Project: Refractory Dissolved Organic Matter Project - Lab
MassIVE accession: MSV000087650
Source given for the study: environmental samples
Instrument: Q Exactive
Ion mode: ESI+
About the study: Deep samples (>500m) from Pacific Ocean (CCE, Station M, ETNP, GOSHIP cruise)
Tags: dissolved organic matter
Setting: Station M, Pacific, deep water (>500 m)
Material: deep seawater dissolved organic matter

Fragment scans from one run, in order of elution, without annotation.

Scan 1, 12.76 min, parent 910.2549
91.0567 (486), 149.0446 (198), 167.0549 (714), 168.0560 (170), 169.0519 (197), 225.0423 (453), 226.0435 (187), 227.0388 (209), 239.0939 (996), 240.0947 (461), 241.0906 (444), 299.0605 (599), 300.0613 (491), 301.0589 (551), 355.0695 (396), 356.0688 (277), 357.0669 (531), 359.0281 (614), 360.0281 (620), 361.0250 (999), 362.0242 (363), 363.0243 (292)

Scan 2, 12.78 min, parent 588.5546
311.2933 (793), 312.2966 (999), 588.5513 (37)

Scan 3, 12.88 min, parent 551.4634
98.9089 (6), 100.9901 (6), 107.9251 (7), 170.8135 (6), 171.0904 (6), 173.9211 (6), 234.2731 (7), 282.2784 (20), 295.2751 (15), 296.2585 (11), 299.3038 (6), 439.2061 (21), 495.2664 (25), 551.4623 (999)

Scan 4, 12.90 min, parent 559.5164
559.4007 (125), 559.5155 (999)

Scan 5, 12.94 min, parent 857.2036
56.0177 (12), 89.1184 (12), 101.0656 (11), 117.9725 (13), 145.1861 (16), 346.2730 (14), 353.6979 (11), 382.0385 (13), 487.1978 (12), 497.0067 (12), 546.6982 (12), 619.5095 (13), 739.8396 (13), 765.2786 (21), 849.3843 (12), 857.2026 (999)

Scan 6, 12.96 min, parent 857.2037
64.9164 (16), 69.9488 (17), 76.8940 (17), 85.9383 (17), 109.0169 (18), 117.1006 (18), 125.8644 (20), 128.9770 (23), 139.0822 (20), 199.0576 (17), 214.9159 (20), 243.8442 (18), 245.8750 (18), 258.0649 (17), 398.7528 (20), 508.2505 (20), 574.1780 (20), 857.2026 (999)

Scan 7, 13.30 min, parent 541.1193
85.0702 (10), 85.8696 (11), 106.9642 (11), 114.1115 (13), 118.9368 (10), 131.9024 (11), 156.8875 (13), 256.2629 (47), 282.2781 (21), 283.2823 (40), 284.2878 (40), 285.2911 (23), 286.0800 (11), 300.0138 (11), 311.2950 (37), 337.1393 (13), 346.6776 (11), 509.6218 (12), 541.1178 (999)

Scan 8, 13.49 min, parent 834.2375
91.0571 (267), 149.0440 (151), 167.0549 (553), 221.0842 (121), 225.0424 (270), 239.0942 (845), 240.0953 (169), 241.0914 (176), 285.0084 (243), 299.0611 (999), 300.0612 (389), 301.0581 (402), 303.0204 (128), 344.9763 (133), 355.0684 (766), 356.0708 (281), 357.0675 (499), 359.0267 (391), 360.0293 (190), 361.0239 (230), 373.0811 (154), 415.0393 (124)

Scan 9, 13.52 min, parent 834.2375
91.0569 (264), 149.0432 (168), 167.0550 (463), 225.0427 (245), 239.0942 (999), 240.0943 (138), 241.0917 (270), 285.0074 (191), 299.0609 (880), 300.0613 (412), 301.0580 (504), 303.0193 (187), 344.9773 (129), 355.0692 (875), 356.0701 (469), 357.0668 (630), 359.0280 (426), 360.0293 (167), 361.0267 (158), 373.0787 (159), 374.0826 (127), 417.0360 (145)

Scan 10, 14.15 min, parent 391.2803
83.9058 (41), 149.0229 (999), 161.8434 (47), 167.0339 (124), 207.9134 (42), 269.0354 (45), 269.8152 (46), 294.1377 (50), 329.0463 (45)

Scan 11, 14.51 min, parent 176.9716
85.0729 (97), 85.8669 (88), 107.9527 (91), 114.0357 (106), 128.9501 (663), 131.0844 (169), 133.8765 (84), 135.0783 (150), 143.9262 (225), 146.9606 (661), 149.0114 (235), 149.0227 (999), 149.0946 (244), 149.9393 (92), 153.9365 (512), 153.9546 (109), 159.0797 (276), 167.0214 (291), 169.9766 (222), 171.9456 (210), 176.9707 (344)

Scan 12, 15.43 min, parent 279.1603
51.0006 (232), 85.0139 (290), 135.1684 (274), 143.1483 (311), 144.1356 (277), 149.0223 (999), 159.1153 (272), 159.9071 (321), 173.0952 (311), 191.1058 (291), 215.1051 (326), 219.1012 (338), 220.8510 (282), 221.1328 (328), 233.0804 (335), 233.1161 (821), 261.1118 (632), 279.1607 (928)

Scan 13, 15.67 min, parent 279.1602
59.9326 (188), 72.9073 (187), 95.0729 (313), 116.9572 (219), 149.0228 (999), 163.1112 (330), 167.0328 (365), 183.9333 (187), 191.1059 (405), 202.8469 (332), 205.0863 (356), 219.1007 (590), 219.1362 (348), 233.1162 (621), 248.9432 (194), 261.1114 (598), 279.1607 (591)

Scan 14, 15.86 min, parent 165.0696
109.0646 (10), 109.1006 (7), 119.0853 (12), 123.0435 (7), 123.0801 (13), 137.0592 (20), 137.0957 (23), 141.0654 (9), 147.0800 (19), 165.0693 (999)
